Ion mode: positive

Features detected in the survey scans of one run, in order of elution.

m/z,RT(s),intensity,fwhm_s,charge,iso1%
101.009,791,1.2e1,15,-,-
335.265,792,1.5e1,3,-,-
243.886,792,3.9e1,3,-,-
279.191,792,1.1e1,3,-,-
100.954,792,5.6e0,5,-,-
153.959,793,1.2e1,3,-,-
186.975,793,3.7e1,3,-,-
468.385,793,5.8e0,3,-,-
158.961,794,3.7e1,13,-,-
142.991,794,2.2e1,9,-,-
156.990,794,1.4e1,6,-,-
286.905,794,1.2e1,2,-,-
196.002,794,6.1e0,6,-,-
165.991,795,1.8e1,6,-,-
128.952,795,1.4e1,3,-,-
117.960,795,1.4e1,7,-,-
313.896,795,1.0e1,4,-,-
140.997,796,3.8e1,14,-,-
491.176,796,1.1e1,5,-,-
363.314,796,7.9e0,3,-,-
398.304,796,6.1e0,7,-,-
143.959,797,5.1e1,20,-,-
165.987,797,2.7e1,4,-,-
101.504,797,1.1e1,3,-,-
149.021,798,9.1e0,5,-,-
101.013,798,8.1e0,3,-,-
350.335,798,7.1e0,4,-,-
125.962,798,9.1e0,6,-,-
482.407,798,8.1e0,4,-,-
101.005,799,9.8e0,7,-,-
165.983,800,2.5e1,5,-,-
100.012,800,2.1e1,19,-,-
144.985,801,1.5e1,6,-,-
418.243,801,1.1e1,6,-,-
167.988,801,8.1e0,4,-,-
114.016,802,9.8e0,5,-,-
111.975,802,7.7e0,6,-,-
140.993,802,4.2e1,15,-,-
417.224,802,1.6e1,4,-,-
110.020,803,2.9e1,13,-,-
